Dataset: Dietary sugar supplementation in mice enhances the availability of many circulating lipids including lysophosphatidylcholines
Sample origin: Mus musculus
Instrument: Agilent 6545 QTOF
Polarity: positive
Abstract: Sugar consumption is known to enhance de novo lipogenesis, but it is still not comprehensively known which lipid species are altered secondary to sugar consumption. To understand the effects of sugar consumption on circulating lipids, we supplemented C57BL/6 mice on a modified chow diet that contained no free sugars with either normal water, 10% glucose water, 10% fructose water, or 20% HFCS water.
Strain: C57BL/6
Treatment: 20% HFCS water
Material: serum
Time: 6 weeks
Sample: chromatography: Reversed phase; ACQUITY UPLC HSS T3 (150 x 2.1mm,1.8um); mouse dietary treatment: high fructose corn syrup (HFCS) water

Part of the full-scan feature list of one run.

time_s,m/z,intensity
92,532.3,4.6e2
92,571.4,4.5e2
92,325.2,4.4e2
92,428.3,4.1e2
92,518.4,4.1e2
92,386.3,4.1e2
92,460.3,4.0e2
92,435.3,3.9e2
93,153.1,1.8e3
93,513.4,1.6e3
93,428.3,1.1e3
93,472.3,1.1e3
93,400.3,8.4e2
93,516.3,8.3e2
93,289.2,8.1e2
93,505.3,7.8e2
93,253.2,7.2e2
93,527.3,6.7e2
93,180.1,6.4e2
93,488.3,6.3e2
93,474.3,5.6e2
93,430.3,5.1e2
93,414.3,4.8e2
93,179.2,4.5e2
93,567.4,4.3e2
93,302.2,4.2e2
93,502.3,3.9e2
93,419.8,3.6e2
93,351.2,1.6e3
93,181.1,1.2e3
93,1051.7,1.1e3
93,351.6,1.1e3
93,229.2,7.5e2
93,311.2,4.7e2
93,351.9,4.4e2
93,328.2,4.2e2
93,188.2,4.1e2
93,527.8,3.9e2
93,370.2,3.9e2
93,250.2,1.4e3
93,483.3,9.7e2
93,439.3,8.9e2
93,384.3,7.3e2
93,191.1,6.7e2
93,505.8,5.8e2
93,483.8,5.1e2
93,461.8,4.7e2
93,456.8,4.5e2
93,340.2,3.8e2
93,604.4,3.8e2
93,549.8,3.8e2
93,593.4,3.7e2
94,156.1,2.2e3
94,816.5,1.2e3
94,461.3,9.2e2
94,860.5,8.2e2
94,576.4,7.8e2
94,170.1,6.3e2
94,577.4,5.4e2
94,439.8,5.1e2
94,155.1,5.0e2
94,904.5,4.4e2
94,288.2,4.1e2
94,334.7,3.8e2
94,242.2,3.5e2
94,429.3,3.5e2
94,192.2,1.8e3
94,257.2,9.8e2
94,417.3,7.3e2
94,458.3,5.0e2
94,281.2,3.9e2
94,533.4,3.8e2
95,728.4,1.8e3
95,772.5,1.5e3
95,440.9,7.8e2
95,238.1,6.1e2
95,576.9,4.6e2
95,284.2,4.2e2
95,532.4,4.1e2
95,211.2,4.0e2
95,263.2,4.0e2
95,240.2,3.9e2
95,488.3,3.7e2
95,241.2,4.7e2
95,254.2,4.6e2
95,253.2,4.4e2
95,434.9,4.0e2
95,331.2,3.6e2
95,268.2,3.5e2
96,684.4,2.5e3
96,264.2,1.9e3
96,206.2,1.7e3
96,257.2,1.3e3
96,167.2,1.2e3
96,202.2,7.6e2
96,184.2,7.4e2
96,267.2,6.6e2
96,287.1,6.4e2
96,250.2,6.2e2
96,309.2,5.7e2
96,243.2,5.3e2
96,281.2,5.2e2
96,207.2,4.9e2
96,332.2,4.5e2
96,329.2,4.3e2
96,670.4,4.1e2
96,206.1,4.1e2
96,412.9,3.6e2
96,273.2,2.5e3
96,640.4,2.1e3
96,181.2,1.4e3
96,159.1,1.2e3
96,279.2,1.2e3
96,153.1,5.8e2
96,239.2,5.4e2
96,216.2,5.3e2
96,323.2,4.7e2
96,293.2,4.4e2
96,170.1,4.3e2
96,249.2,4.0e2
97,596.4,1.9e3
97,281.2,7.1e2
97,243.2,6.7e2
97,240.2,6.5e2
97,184.1,6.0e2
97,208.2,4.5e2
97,280.2,4.3e2
97,255.2,4.1e2
97,400.3,3.5e2
97,552.3,1.4e3
97,263.2,1.3e3
97,265.2,5.2e2
97,198.2,4.7e2
97,212.1,3.9e2
97,222.2,3.9e2
97,183.1,3.5e2
98,292.2,9.1e2
98,508.3,9.0e2
98,216.2,7.9e2
98,220.2,6.1e2
98,197.1,5.7e2
98,155.1,5.7e2
98,150.1,5.7e2
98,237.1,5.3e2
98,323.3,4.9e2
98,295.2,4.0e2
98,420.3,3.9e2
98,286.2,3.8e2
98,290.2,3.7e2
98,242.2,3.6e2
98,309.2,1.8e3
98,193.1,1.4e3
98,616.8,6.9e2
98,225.2,5.8e2
98,458.3,4.3e2
98,570.3,3.5e2
99,195.2,1.4e3
99,251.2,8.9e2
99,264.2,5.7e2
99,222.2,4.8e2
99,219.2,4.3e2
99,296.2,9.5e2
99,230.2,6.6e2
99,169.1,4.3e2
99,760.5,3.7e2
99,280.2,3.6e2
100,181.2,1.4e3
100,212.2,5.4e2
100,848.5,3.6e2
100,257.1,1.4e3
100,159.1,1.3e3
100,418.9,1.1e3
100,211.1,1.0e3
100,150.1,6.7e2
100,251.2,5.9e2
100,196.2,5.2e2
100,464.3,5.2e2
100,212.2,5.2e2
100,295.2,4.0e2
100,282.3,3.6e2
100,204.1,3.5e2
100,546.4,3.5e2
101,195.2,1.2e3
101,323.3,5.6e2
102,445.6,1.1e3
102,254.2,8.0e2
102,209.2,5.1e2
102,184.2,3.9e2
102,814.8,3.6e2
102,220.1,7.1e2
102,231.1,6.3e2
102,157.1,4.6e2
103,804.5,3.9e2
103,669.0,3.6e2
103,326.3,3.5e2
103,230.2,1.4e3
103,208.2,5.1e2
104,334.3,1.5e3
104,154.1,7.3e2
104,378.3,4.6e2
104,198.2,2.0e3
104,668.0,9.0e2
104,244.2,7.2e2
104,403.2,4.9e2
104,358.3,3.5e2
105,266.2,2.4e3
105,209.2,7.6e2
105,227.2,6.9e2
105,233.2,4.9e2
105,235.2,3.7e2
105,202.2,3.6e2
106,214.2,9.8e2
106,208.2,8.8e2
106,236.2,5.9e2
106,163.1,5.0e2
106,450.2,5.0e2
106,180.2,4.9e2
106,186.1,3.7e2
106,225.1,9.1e2
106,161.1,5.8e2
106,315.2,5.7e2
106,234.2,5.0e2
106,175.1,4.3e2
107,466.2,1.2e3
107,278.2,7.5e2
107,668.5,6.8e2
107,265.1,6.6e2
107,201.1,5.7e2
107,316.2,4.9e2
107,393.1,4.0e2
107,472.3,3.5e2
107,193.2,7.7e2
107,293.2,4.3e2
107,172.2,4.1e2
108,583.9,1.8e3
108,449.2,1.6e3
108,255.1,5.7e2
108,473.1,5.6e2
108,552.3,4.0e2
108,293.2,5.2e2
108,247.2,4.8e2
108,316.2,4.6e2
109,184.2,9.0e2
109,389.6,5.8e2
109,221.2,3.6e2
109,484.4,3.5e2
110,446.0,7.8e2
110,280.3,5.7e2
110,538.3,7.0e2
110,412.9,6.0e2
110,243.2,4.3e2
110,360.3,3.7e2
111,442.3,1.4e3
111,274.2,1.4e3
111,179.1,8.1e2
111,250.2,1.9e3
111,197.2,9.0e2
111,229.2,7.7e2
111,257.2,6.9e2
112,175.1,1.5e3
112,239.2,1.0e3
112,183.2,3.5e2
113,211.2,1.8e3
113,166.1,6.1e2
113,668.4,5.4e2
113,200.2,2.0e3
113,193.2,1.7e3
113,713.4,1.6e3
113,248.2,1.3e3
113,351.2,1.1e3
113,398.3,8.4e2
113,239.2,8.0e2
113,357.2,5.4e2
113,240.2,5.1e2
113,447.3,4.8e2
114,368.3,1.4e3
114,373.2,1.1e3
114,512.3,7.2e2
114,760.5,4.2e2
114,645.9,6.7e2
114,306.3,4.6e2
115,660.4,7.0e2
115,425.3,1.0e3
115,223.2,4.6e2
116,647.3,1.2e3
116,689.4,5.2e2
116,223.2,4.4e2
116,513.3,1.6e3
116,645.4,1.2e3
116,246.2,6.1e2
117,446.3,1.7e3
117,812.3,1.0e3
117,622.4,8.7e2
117,689.9,3.5e2
117,623.4,1.8e3
117,579.9,1.7e3
117,623.9,9.9e2
117,185.1,8.0e2
117,264.1,5.7e2
118,265.1,2.1e3
118,508.2,1.1e3
118,203.1,1.1e3
118,241.2,3.9e2
118,579.4,2.4e3
118,811.3,1.9e3
118,219.2,1.0e3
118,231.1,5.1e2
118,813.3,4.6e2
118,233.1,4.2e2
119,263.1,2.6e3
119,557.9,2.0e3
119,159.1,1.1e3
119,1052.6,9.2e2
119,445.2,7.2e2
119,189.1,6.7e2
119,254.2,4.0e2
119,428.1,3.8e2
119,505.3,1.3e3
119,667.4,8.5e2
119,158.2,6.5e2
119,418.2,5.6e2
119,225.2,3.8e2
120,601.4,1.9e3
120,580.4,6.1e2
120,283.1,5.4e2
120,533.3,4.7e2
120,279.1,1.2e3
121,601.9,1.2e3
121,1096.7,5.9e2
121,662.4,3.5e2
122,309.1,9.1e2
122,1053.6,5.1e2
122,447.3,2.3e3
122,482.8,6.5e2
122,251.1,5.9e2
122,251.2,4.1e2
123,526.8,3.6e2
123,456.3,9.3e2
123,460.8,8.6e2
123,558.4,7.7e2
123,254.2,5.5e2
123,1097.7,4.0e2
124,964.6,2.7e3
124,513.8,2.4e3
124,491.8,2.4e3
124,409.3,6.1e2
124,278.2,4.9e2
124,251.2,4.1e2
124,535.8,2.4e3
124,1008.6,1.8e3
124,483.4,4.5e2
124,219.2,4.3e2
124,584.3,4.0e2
125,426.3,2.3e3
125,469.8,2.0e3
125,438.8,9.1e2
125,504.8,4.8e2
125,447.8,1.5e3
125,280.3,5.8e2
125,439.3,5.1e2
125,262.3,4.4e2
126,386.3,1.1e3
126,425.8,7.0e2
126,254.2,5.2e2
126,1320.7,4.6e2
126,242.2,3.7e2
126,253.2,5.8e2
126,483.3,3.7e2
127,416.8,5.7e2
127,258.2,4.2e2
127,444.3,3.7e2
127,258.2,3.7e2
127,426.3,1.3e3
127,247.1,4.2e2
128,425.3,1.5e3
128,267.2,4.7e2
128,572.4,3.8e2
128,417.3,5.3e2
128,440.9,4.7e2
128,241.2,4.1e2
129,226.2,9.6e2
129,357.2,6.4e2
130,560.3,5.5e2
130,403.3,4.2e2
130,440.3,4.1e2
131,225.1,7.4e2
131,199.1,4.5e2
131,760.5,3.6e2
131,237.2,5.9e2
131,255.2,5.4e2
131,401.2,4.0e2
131,236.2,3.8e2
132,630.4,4.7e2
134,514.4,8.1e2
134,230.2,5.0e2
134,558.4,2.6e3
134,484.3,1.6e3
134,639.4,3.8e2
135,502.3,7.6e2
135,344.3,1.0e3
